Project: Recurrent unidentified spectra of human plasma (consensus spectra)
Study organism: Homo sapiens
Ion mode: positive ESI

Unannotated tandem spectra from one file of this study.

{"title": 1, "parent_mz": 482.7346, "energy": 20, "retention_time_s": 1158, "mz": [84.045, 86.097, 101.071, 120.081, 143.118, 166.086, 171.113, 259.093, 277.118, 294.145], "rel": [16, 22, 17, 34, 37, 100, 29, 8, 25, 11]}

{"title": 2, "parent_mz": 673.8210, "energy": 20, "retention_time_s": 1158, "mz": [86.093, 156.074, 367.232, 368.155, 417.209, 467.224, 476.709, 477.211, 664.815, 673.821], "rel": [2, 5, 2, 4, 2, 2, 4, 2, 3, 100]}

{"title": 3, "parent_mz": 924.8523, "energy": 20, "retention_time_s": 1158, "mz": [659.262, 659.763, 842.329, 860.854, 892.853, 893.355, 893.856, 915.847, 916.346, 924.852], "rel": [5, 4, 4, 4, 31, 24, 6, 5, 5, 100]}

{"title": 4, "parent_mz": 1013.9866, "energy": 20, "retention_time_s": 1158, "mz": [86.096, 110.071, 263.139, 264.142, 367.234, 395.229, 400.198, 409.208, 480.209, 579.276], "rel": [35, 18, 100, 10, 25, 28, 23, 11, 19, 8]}

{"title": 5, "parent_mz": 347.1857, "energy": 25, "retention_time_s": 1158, "mz": [80.946, 283.874, 347.186], "rel": [1, 1, 100]}

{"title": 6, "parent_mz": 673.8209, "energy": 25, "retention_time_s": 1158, "mz": [86.093, 110.068, 156.074, 367.232, 368.155, 417.209, 467.224, 476.709, 477.211, 673.821], "rel": [22, 9, 35, 8, 18, 7, 7, 27, 11, 100]}

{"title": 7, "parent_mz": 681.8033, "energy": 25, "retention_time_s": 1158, "mz": [110.068, 156.074, 368.155, 604.268, 604.770, 613.273, 613.775, 672.798, 673.299, 681.803], "rel": [16, 34, 21, 33, 18, 19, 10, 22, 14, 100]}

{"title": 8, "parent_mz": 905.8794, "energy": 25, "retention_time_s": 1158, "mz": [166.054, 201.087, 217.082, 276.102, 288.119, 316.114, 329.117, 386.138, 514.199, 661.232], "rel": [100, 12, 28, 14, 20, 13, 26, 14, 22, 13]}

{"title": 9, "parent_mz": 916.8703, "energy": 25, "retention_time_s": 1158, "mz": [166.054, 189.087, 201.087, 217.082, 288.119, 316.114, 329.117, 417.162, 514.175, 532.189], "rel": [96, 34, 35, 100, 60, 37, 27, 17, 15, 15]}

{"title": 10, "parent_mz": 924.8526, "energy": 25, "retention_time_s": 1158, "mz": [217.082, 627.263, 659.262, 860.854, 861.355, 883.847, 892.853, 893.354, 893.856, 924.852], "rel": [23, 24, 21, 42, 32, 17, 100, 88, 29, 67]}

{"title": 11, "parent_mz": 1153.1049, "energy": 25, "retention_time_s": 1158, "mz": [129.097, 171.108, 259.088, 300.151, 429.194, 433.200, 558.237, 561.296, 562.299, 671.322], "rel": [47, 30, 29, 24, 23, 50, 36, 100, 22, 26]}

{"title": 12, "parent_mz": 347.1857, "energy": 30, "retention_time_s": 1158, "mz": [59.048, 80.947, 89.058, 90.975, 255.880, 292.199, 347.186], "rel": [1, 2, 1, 1, 1, 1, 100]}

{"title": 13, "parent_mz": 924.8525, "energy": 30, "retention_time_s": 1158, "mz": [189.087, 217.082, 288.119, 595.264, 627.263, 796.333, 860.854, 861.355, 892.853, 893.354], "rel": [53, 100, 37, 42, 41, 37, 58, 42, 41, 29]}

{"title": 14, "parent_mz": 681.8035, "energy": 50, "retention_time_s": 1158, "mz": [70.062, 86.093, 110.068, 156.074, 253.091, 362.177, 399.693, 404.159, 412.701, 413.203], "rel": [35, 17, 69, 35, 7, 8, 8, 10, 100, 36]}

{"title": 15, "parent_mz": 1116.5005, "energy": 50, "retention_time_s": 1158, "mz": [84.044, 86.096, 102.055, 110.071, 120.081, 129.102, 189.087, 209.103, 217.082, 231.124], "rel": [42, 54, 39, 81, 43, 37, 73, 38, 79, 100]}

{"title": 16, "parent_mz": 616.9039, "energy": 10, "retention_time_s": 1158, "mz": [60.045, 166.087, 189.087, 217.082, 218.085, 288.119, 610.901, 616.904], "rel": [1, 1, 7, 28, 2, 2, 1, 100]}

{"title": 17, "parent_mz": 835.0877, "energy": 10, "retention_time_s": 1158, "mz": [120.081, 166.087, 173.129, 201.124, 202.127, 267.134, 268.137, 272.161, 273.164, 835.085], "rel": [5, 28, 38, 73, 6, 63, 8, 100, 12, 10]}

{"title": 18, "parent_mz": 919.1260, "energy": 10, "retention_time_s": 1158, "mz": [919.126, 919.460], "rel": [68, 100]}

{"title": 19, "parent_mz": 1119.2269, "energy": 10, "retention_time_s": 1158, "mz": [1119.227, 1119.561], "rel": [49, 100]}

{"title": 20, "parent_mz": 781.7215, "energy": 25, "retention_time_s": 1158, "mz": [86.093, 102.052, 143.115, 171.110, 300.153, 725.353, 775.717, 776.050, 776.383, 781.721], "rel": [12, 9, 69, 47, 10, 10, 10, 14, 11, 100]}

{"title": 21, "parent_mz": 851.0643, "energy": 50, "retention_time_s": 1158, "mz": [56.049, 70.065, 86.096, 120.080, 136.075, 155.081, 175.118, 187.144, 212.103, 215.139], "rel": [11, 100, 28, 21, 9, 9, 10, 69, 17, 24]}

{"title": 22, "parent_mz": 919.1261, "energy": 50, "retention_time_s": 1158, "mz": [70.065, 84.045, 84.081, 86.097, 101.071, 110.072, 120.081, 127.050, 129.102, 172.072], "rel": [29, 36, 50, 58, 28, 100, 20, 17, 38, 18]}

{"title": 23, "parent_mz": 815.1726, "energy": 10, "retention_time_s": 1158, "mz": [70.064, 95.869, 263.139, 309.685, 577.275, 577.778, 815.173], "rel": [1, 1, 16, 1, 2, 1, 100]}

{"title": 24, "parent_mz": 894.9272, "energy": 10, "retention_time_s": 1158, "mz": [106.050, 189.087, 217.082, 218.086, 235.092, 288.119, 363.151, 417.162, 894.926], "rel": [7, 27, 100, 6, 15, 12, 8, 5, 67]}

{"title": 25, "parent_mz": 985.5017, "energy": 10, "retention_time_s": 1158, "mz": [985.502, 985.752], "rel": [43, 100]}

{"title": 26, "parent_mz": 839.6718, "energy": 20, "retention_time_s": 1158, "mz": [72.081, 117.103, 211.108, 228.134, 229.138, 229.155, 782.890, 783.141, 783.391, 783.642], "rel": [52, 28, 28, 100, 10, 18, 13, 24, 24, 14]}

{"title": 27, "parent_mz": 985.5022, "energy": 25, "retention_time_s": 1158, "mz": [110.068, 263.136, 382.185, 400.196, 615.792, 913.221, 920.220, 920.470, 920.720, 985.503], "rel": [75, 100, 25, 56, 20, 18, 34, 36, 21, 73]}

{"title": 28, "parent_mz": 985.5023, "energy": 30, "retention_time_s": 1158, "mz": [70.062, 110.068, 235.116, 263.136, 382.186, 400.195, 827.430, 845.189, 845.439, 845.690], "rel": [25, 100, 11, 58, 15, 18, 10, 16, 15, 9]}

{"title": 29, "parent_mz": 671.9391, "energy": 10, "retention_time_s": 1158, "mz": [72.081, 117.102, 211.108, 228.134, 229.138, 671.939], "rel": [10, 5, 7, 66, 7, 100]}

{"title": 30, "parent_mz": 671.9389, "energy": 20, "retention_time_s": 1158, "mz": [70.065, 72.081, 117.102, 200.139, 211.108, 228.134, 229.138, 229.155, 233.128, 261.123], "rel": [7, 78, 38, 7, 33, 100, 10, 14, 6, 7]}
